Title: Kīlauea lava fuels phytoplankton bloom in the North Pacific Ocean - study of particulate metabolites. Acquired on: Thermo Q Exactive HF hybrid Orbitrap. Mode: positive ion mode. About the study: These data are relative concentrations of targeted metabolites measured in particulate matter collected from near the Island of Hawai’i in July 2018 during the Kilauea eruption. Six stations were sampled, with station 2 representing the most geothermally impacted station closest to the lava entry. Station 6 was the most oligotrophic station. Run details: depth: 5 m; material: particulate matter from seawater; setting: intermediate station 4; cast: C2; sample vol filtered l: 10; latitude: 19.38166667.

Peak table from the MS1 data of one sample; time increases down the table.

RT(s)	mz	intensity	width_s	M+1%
764	384.3472	2.7e5	3	26
764	188.5634	9.0e4	3	-
764	244.1907	4.0e4	3	-
765	102.0917	8.9e4	5	-
766	95.0496	7.3e4	15	-
767	188.5633	8.5e4	4	-
767	102.0421	3.4e4	7	-
768	199.9880	3.0e5	1	-
768	214.9862	5.4e4	67	-
769	222.6258	4.7e4	5	-
769	199.9880	3.1e5	4	-
770	197.0201	4.6e4	22	-
771	103.9559	2.2e5	2	-
771	131.0350	4.2e4	7	-
771	474.3134	9.2e4	3	31
773	124.0412	6.9e4	7	-
774	103.9559	2.2e5	4	-
774	197.0198	4.0e4	2	-
774	131.0350	3.6e4	11	-
775	111.0205	3.4e5	7	-
775	199.9880	2.8e5	3	-
775	197.0199	4.9e4	2	-
776	156.9906	9.1e4	3	-
777	199.9880	2.6e5	2	-
777	371.3156	4.7e4	3	-
777	197.0200	3.8e4	4	-
778	103.9559	2.4e5	7	-
778	111.5379	3.6e4	11	-
779	102.0422	3.5e4	5	-
779	111.0205	3.5e5	2	-
779	111.5222	3.7e4	17	-
780	95.0495	7.0e4	3	-
781	156.9906	1.0e5	34	-
781	197.0201	4.6e4	4	-
781	199.9880	3.1e5	4	-
782	222.6262	4.7e4	5	-
783	95.0495	5.8e4	2	-
784	103.9559	2.3e5	3	-
784	199.9880	2.6e5	2	-
785	131.0350	4.0e4	6	-
785	197.0199	3.9e4	1	-
785	111.0205	3.7e5	6	-
787	391.2843	4.0e5	3	23
787	94.5461	1.5e5	8	-
787	111.0205	3.6e5	10	-
787	143.5621	5.1e4	20	-
788	216.0963	6.4e4	65	-
788	91.0296	1.5e5	33	-
789	197.0201	3.9e4	11	-
791	222.6264	4.7e4	23	-
794	123.0405	4.8e5	33	-
794	199.9880	2.7e5	13	-
795	102.0917	1.0e5	46	-
795	188.5634	8.5e4	19	-
796	94.5460	1.7e5	55	-
796	214.9426	3.6e5	405	-
797	95.0496	7.3e4	14	-
797	131.0350	3.7e4	14	-
797	105.0451	1.1e5	16	-
797	102.0421	3.8e4	9	-
798	124.0413	7.1e4	12	-
798	102.0273	3.6e4	1	-
799	111.0206	3.1e5	2	-
800	111.0205	3.3e5	2	-
801	103.9559	2.5e5	18	-
801	197.0201	4.0e4	4	-
801	392.8302	3.5e4	159	-
802	111.0205	3.6e5	4	-
803	102.0419	3.4e4	9	-
803	209.0768	4.2e4	19	-
803	197.0195	3.6e4	2	-
804	95.0496	6.8e4	29	-
804	224.9713	5.1e4	56	-
804	394.8274	4.5e4	169	-
804	197.0200	3.7e4	2	-
804	144.9678	3.5e4	24	-
809	103.9559	2.4e5	6	-
809	197.0201	3.6e4	6	-
809	222.6268	4.4e4	12	-
810	199.9880	2.4e5	68	-
810	111.0206	3.3e5	9	-
810	419.3157	3.9e4	9	-
813	218.9367	4.6e4	140	-
814	111.0206	3.4e5	2	-
814	131.0350	3.9e4	5	-
815	103.9559	2.6e5	7	-
818	111.0205	3.3e5	4	-
818	197.0201	3.9e4	5	-
818	103.9559	2.4e5	4	-
818	156.9906	9.2e4	27	-
822	103.9558	2.3e5	1	-
823	111.0205	3.6e5	6	-
824	205.0171	1.8e5	305	-
824	103.9559	2.4e5	4	-
825	222.6278	4.2e4	4	-
825	197.0201	3.8e4	10	-
826	131.0350	3.7e4	12	-
827	111.0205	3.5e5	5	-
828	477.2929	1.0e5	3	36
828	91.0296	1.4e5	10	-
828	105.0451	1.3e5	25	-
828	494.3196	9.6e4	3	30
830	113.0359	4.9e4	40	-
830	111.5221	3.5e4	11	-
831	103.9559	2.4e5	6	-
832	214.9862	4.3e4	70	-
833	103.9559	2.3e5	2	-
833	531.4081	8.2e4	3	-
833	95.0496	4.9e4	8	-
834	111.0205	3.4e5	5	-
837	91.0295	1.3e5	2	-
838	231.8747	2.0e5	335	-
838	131.0350	3.7e4	10	-
839	111.0205	3.2e5	5	-
839	235.8688	7.2e4	233	-
839	216.9396	2.5e5	367	7
840	103.9559	2.4e5	8	-
840	91.0295	1.3e5	2	-
840	188.5634	6.5e4	32	-
840	95.0496	5.7e4	6	-
841	233.8717	1.9e5	337	-
841	156.9906	9.1e4	63	-
841	216.0963	7.0e4	28	-
841	199.0536	5.4e4	22	-
841	215.0894	9.5e4	95	-
842	124.0412	5.5e4	5	-
843	94.5460	1.5e5	15	-
843	509.5044	6.3e4	4	52
843	670.4674	3.9e4	3	-
843	91.0296	1.3e5	3	-
846	91.0296	1.3e5	4	-
847	111.0206	3.1e5	3	-
847	222.6265	4.0e4	17	-
849	104.0373	5.9e4	328	-
849	95.0496	4.8e4	14	-
850	131.0350	3.6e4	13	-
850	111.0205	3.6e5	2	-
851	537.5356	5.5e4	17	-
852	111.0207	3.1e5	3	-
853	123.0405	3.9e5	120	-
854	91.0296	1.4e5	3	-
854	105.0451	1.3e5	19	-
855	289.8332	9.0e4	207	-
857	536.1657	2.0e5	3	36
858	91.0296	1.4e5	7	-
858	111.5222	3.8e4	13	-
860	310.7596	3.5e4	99	-
861	111.0205	2.8e5	1	-
862	222.6273	3.6e4	3	-
863	111.0205	2.9e5	2	-
863	109.0227	2.1e5	68	-
864	698.4991	3.6e4	3	50
864	91.0295	1.5e5	1	-
865	559.5175	1.1e5	4	37
865	582.5936	6.8e4	5	40
865	106.0529	5.6e4	229	-
866	95.0608	6.8e4	361	-
866	131.0350	3.8e4	4	-
867	547.3994	4.4e4	2	-
868	111.0205	3.1e5	7	-
868	94.5460	1.5e5	142	-
868	91.0296	1.3e5	2	-
872	111.0205	3.0e5	2	-
872	565.5670	5.5e4	17	-
873	91.0296	1.4e5	2	-
873	105.0451	1.2e5	19	-
876	111.0206	3.3e5	5	-
877	91.0296	1.4e5	4	-
877	95.0496	4.1e4	23	-
878	216.0964	5.8e4	34	-
878	520.4364	6.7e4	3	33
879	91.0296	1.4e5	2	-
879	105.0451	1.2e5	4	-
879	111.0205	2.9e5	2	-
880	512.5041	7.0e4	6	36
880	349.7890	4.9e4	130	-
880	144.9963	4.1e4	31	-
882	105.0451	1.1e5	8	-
885	291.8303	1.1e5	255	-
885	610.1843	6.5e4	3	60
886	308.7625	4.8e4	163	-
887	91.0296	1.3e5	3	-
887	610.6249	6.4e4	5	49
888	587.5489	9.1e4	5	42
888	91.0296	1.3e5	2	-
889	95.0495	4.1e4	4	-
891	92.0374	4.6e5	439	-
891	95.0496	3.4e4	5	-
893	91.0296	1.4e5	4	-
894	680.4804	2.5e5	3	48
894	685.4354	4.5e4	3	57
894	708.5118	2.5e5	3	49
895	144.9678	3.8e4	29	-
896	124.0429	3.9e4	3	-
898	95.0496	3.5e4	5	-
899	91.0296	1.4e5	7	-
901	105.0451	1.2e5	21	-
901	91.0296	1.4e5	2	-
902	132.0557	3.9e4	191	-
902	293.8273	5.9e4	223	-
